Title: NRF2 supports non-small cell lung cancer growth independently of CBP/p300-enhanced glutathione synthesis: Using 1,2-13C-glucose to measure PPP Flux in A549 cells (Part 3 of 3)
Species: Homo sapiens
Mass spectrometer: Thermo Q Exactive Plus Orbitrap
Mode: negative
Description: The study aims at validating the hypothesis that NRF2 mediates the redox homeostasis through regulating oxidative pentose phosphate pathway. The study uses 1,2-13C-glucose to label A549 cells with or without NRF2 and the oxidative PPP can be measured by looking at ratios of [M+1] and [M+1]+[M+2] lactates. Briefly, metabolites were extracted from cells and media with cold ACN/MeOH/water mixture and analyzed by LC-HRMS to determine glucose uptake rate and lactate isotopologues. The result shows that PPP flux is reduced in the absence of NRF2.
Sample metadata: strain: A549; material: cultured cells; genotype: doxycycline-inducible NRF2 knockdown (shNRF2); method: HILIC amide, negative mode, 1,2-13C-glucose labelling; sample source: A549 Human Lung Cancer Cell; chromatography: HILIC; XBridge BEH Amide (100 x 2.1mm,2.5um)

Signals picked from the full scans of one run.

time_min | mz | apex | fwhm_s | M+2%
4.48 | 223.127 | 7.4e5 | 7 | -
4.48 | 688.041 | 5.9e5 | 1 | -
4.48 | 248.966 | 3.3e5 | 3 | -
4.48 | 305.195 | 1.2e6 | 4 | -
4.48 | 181.009 | 3.6e5 | 6 | -
4.49 | 272.086 | 1.1e6 | 2 | -
4.49 | 283.264 | 4.7e5 | 15 | -
4.49 | 172.957 | 3.7e5 | 3 | -
4.49 | 511.017 | 3.3e5 | 3 | -
4.50 | 144.023 | 5.3e5 | 5 | -
4.50 | 320.997 | 5.1e5 | 2 | -
4.50 | 252.046 | 3.9e5 | 2 | -
4.50 | 172.022 | 3.0e6 | 3 | -
4.50 | 106.041 | 8.0e5 | 3 | -
4.50 | 179.055 | 4.4e5 | 4 | -
4.51 | 231.059 | 3.2e6 | 2 | -
4.51 | 352.051 | 5.2e5 | 1 | -
4.51 | 664.041 | 4.7e5 | 2 | -
4.52 | 527.045 | 1.2e6 | 3 | -
4.52 | 336.029 | 1.2e6 | 3 | -
4.52 | 105.037 | 1.1e6 | 3 | -
4.52 | 317.034 | 8.6e5 | 3 | -
4.52 | 254.026 | 7.9e5 | 3 | -
4.52 | 787.071 | 7.2e5 | 3 | -
4.52 | 624.067 | 7.0e5 | 4 | -
4.52 | 127.005 | 6.8e5 | 9 | -
4.52 | 679.060 | 6.6e5 | 2 | -
4.52 | 155.031 | 4.2e5 | 3 | -
4.52 | 269.248 | 3.3e5 | 2 | -
4.52 | 258.071 | 3.3e6 | 2 | -
4.52 | 705.068 | 1.8e6 | 3 | -
4.52 | 481.040 | 7.8e5 | 3 | -
4.52 | 222.912 | 6.5e5 | 6 | -
4.52 | 563.043 | 5.3e5 | 2 | -
4.52 | 129.055 | 4.2e5 | 4 | -
4.52 | 68.781 | 4.2e5 | 3 | -
4.52 | 73.028 | 3.6e5 | 2 | -
4.52 | 199.033 | 3.2e6 | 3 | -
4.52 | 285.082 | 2.0e6 | 2 | -
4.52 | 114.018 | 1.7e6 | 3 | -
4.52 | 363.040 | 1.3e6 | 3 | -
4.52 | 386.779 | 9.5e5 | 5 | -
4.52 | 95.980 | 4.9e5 | 5 | -
4.52 | 111.019 | 4.4e5 | 6 | -
4.53 | 113.034 | 3.2e6 | 3 | -
4.53 | 623.065 | 3.2e6 | 3 | -
4.53 | 387.053 | 1.4e6 | 3 | -
4.53 | 399.037 | 1.2e6 | 2 | -
4.53 | 296.056 | 6.6e5 | 2 | -
4.53 | 609.049 | 6.4e5 | 4 | -
4.53 | 469.057 | 6.3e5 | 3 | -
4.53 | 468.699 | 4.9e5 | 4 | -
4.53 | 370.011 | 4.4e5 | 7 | -
4.53 | 552.013 | 3.0e5 | 2 | -
4.54 | 445.043 | 1.5e6 | 3 | -
4.54 | 89.023 | 1.3e6 | 4 | -
4.54 | 281.037 | 1.2e6 | 3 | -
4.54 | 304.851 | 1.1e6 | 5 | -
4.54 | 79.450 | 8.1e5 | 3 | -
4.54 | 143.023 | 6.1e5 | 13 | -
4.54 | 119.034 | 4.3e5 | 5 | -
4.54 | 461.064 | 3.2e5 | 3 | -
4.54 | 141.001 | 9.4e5 | 3 | -
4.54 | 455.030 | 5.2e5 | 3 | -
4.54 | 706.070 | 5.0e5 | 4 | -
4.54 | 621.025 | 4.3e5 | 1 | -
4.55 | 141.027 | 1.5e6 | 4 | -
4.55 | 387.272 | 7.6e5 | 6 | -
4.55 | 148.051 | 5.0e6 | 1 | -
4.55 | 214.048 | 1.3e6 | 3 | -
4.55 | 582.034 | 1.2e6 | 3 | -
4.55 | 305.195 | 8.7e5 | 6 | -
4.55 | 680.059 | 5.0e5 | 2 | -
4.55 | 678.053 | 2.5e6 | 3 | -
4.55 | 216.055 | 4.0e5 | 2 | -
4.56 | 596.050 | 4.9e6 | 3 | 18
4.56 | 396.046 | 2.6e6 | 2 | 27
4.56 | 760.057 | 7.7e5 | 3 | -
4.56 | 296.051 | 5.9e5 | 2 | -
4.56 | 418.028 | 2.4e6 | 2 | -
4.56 | 519.075 | 1.7e6 | 2 | -
4.56 | 500.031 | 1.6e6 | 3 | -
4.56 | 216.039 | 1.0e6 | 1 | -
4.56 | 625.067 | 7.9e5 | 2 | -
4.56 | 492.065 | 7.6e5 | 2 | -
4.56 | 664.038 | 7.6e5 | 1 | -
4.56 | 744.056 | 6.2e5 | 2 | -
4.56 | 582.056 | 4.5e5 | 2 | -
4.56 | 269.249 | 3.8e5 | 4 | -
4.57 | 543.065 | 7.7e5 | 2 | -
4.57 | 254.044 | 6.9e5 | 2 | -
4.57 | 679.056 | 6.4e5 | 2 | -
4.57 | 272.089 | 4.8e5 | 2 | -
4.57 | 318.018 | 3.9e6 | 2 | -
4.57 | 482.024 | 3.3e6 | 3 | 26
4.57 | 400.021 | 3.0e6 | 3 | 27
4.57 | 359.045 | 2.9e6 | 2 | -
4.57 | 214.033 | 2.5e6 | 2 | -
4.57 | 315.081 | 2.4e6 | 2 | -
4.57 | 523.051 | 2.3e6 | 2 | -
